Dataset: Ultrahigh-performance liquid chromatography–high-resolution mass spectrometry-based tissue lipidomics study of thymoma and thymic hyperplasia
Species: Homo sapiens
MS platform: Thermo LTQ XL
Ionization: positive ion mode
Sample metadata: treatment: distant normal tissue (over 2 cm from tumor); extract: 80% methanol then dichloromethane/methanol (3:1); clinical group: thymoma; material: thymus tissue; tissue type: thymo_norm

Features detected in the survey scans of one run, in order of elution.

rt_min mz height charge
17.02 874.541 2.1e4 3
17.02 198.682 2.0e4 -
17.02 874.981 1.7e4 1
17.02 875.049 1.4e4 2
17.02 385.349 1.2e4 -
17.02 883.774 1.2e4 -
17.02 172.133 8.4e3 -
17.02 875.146 7.8e3 -
17.03 895.711 3.8e4 1
17.03 906.756 2.5e4 -
17.03 956.862 1.6e4 -
17.05 198.685 1.6e4 -
17.05 856.773 1.5e4 -
17.05 121.119 1.1e4 -
17.05 379.000 8.7e3 -
17.05 913.800 7.7e3 -
17.06 718.647 1.4e4 1
17.08 212.149 6.5e3 -
17.08 818.721 5.8e3 -
17.09 102.981 5.6e4 -
17.09 980.860 4.3e4 1
17.09 103.093 3.0e4 -
17.09 978.845 2.1e4 1
17.09 931.770 9.0e3 1
17.09 792.707 7.6e3 -
17.11 867.739 9.1e3 1
17.11 437.344 8.1e3 -
17.11 106.095 7.6e3 -
17.11 744.663 7.4e3 1
17.11 136.061 6.8e3 -
17.11 141.113 6.2e3 -
17.11 105.872 6.1e3 -
17.13 914.814 5.6e4 1
17.13 942.845 1.6e4 1
17.13 893.752 6.8e3 1
17.13 302.305 5.8e3 -
17.13 780.706 5.8e3 -
17.14 890.840 8.7e3 -
17.14 841.723 7.0e3 1
17.14 187.126 5.6e3 -
17.16 324.216 6.4e4 1
17.16 436.341 4.6e4 -
17.16 168.123 5.8e3 -
17.17 829.723 1.7e4 1
17.19 1178.941 8.9e3 1
17.21 882.785 7.6e3 -
17.21 774.542 7.2e3 -
17.22 748.526 2.4e4 1
17.24 1152.926 4.8e4 1
17.24 876.699 4.2e4 1
17.24 103.540 3.7e4 -
17.24 876.914 3.5e4 1
17.24 902.782 3.4e4 -
17.24 902.708 1.7e4 -
17.24 876.974 1.6e4 -
17.24 902.915 1.3e4 1
17.24 877.671 1.2e4 -
17.24 960.893 1.1e4 1
17.24 877.932 1.0e4 -
17.24 954.822 8.5e3 -
17.25 881.753 7.7e4 1
17.25 103.429 7.0e4 -
17.25 877.836 6.8e4 1
17.25 877.849 6.2e4 1
17.25 956.860 5.3e4 1
17.25 103.205 3.3e4 -
17.25 273.493 2.3e4 -
17.25 877.897 1.9e4 -
17.25 877.681 1.6e4 -
17.25 225.707 1.4e4 -
17.25 198.686 1.4e4 -
17.25 905.867 1.3e4 -
17.25 103.316 1.2e4 -
17.25 877.192 1.1e4 2
17.25 877.089 1.1e4 -
17.25 877.067 1.0e4 2
17.25 918.823 9.9e3 -
17.25 219.328 9.9e3 -
17.25 877.132 9.8e3 -
17.25 121.119 9.6e3 -
17.25 225.957 9.0e3 -
17.25 226.210 8.4e3 -
17.25 198.677 5.8e3 -
17.27 196.796 3.4e4 -
17.27 219.203 3.1e4 2
17.27 877.719 3.1e4 -
17.27 544.338 2.7e4 1
17.27 198.689 1.7e4 -
17.27 219.454 1.7e4 -
17.27 100.761 1.4e4 -
17.27 931.877 1.2e4 -
17.27 212.699 1.0e4 -
17.27 965.899 9.8e3 -
17.27 618.176 8.8e3 -
17.27 212.149 8.2e3 -
17.27 920.825 8.1e3 -
17.27 921.828 7.6e3 -
17.27 196.716 6.7e3 -
17.27 241.476 6.5e3 -
17.27 603.490 6.4e3 -
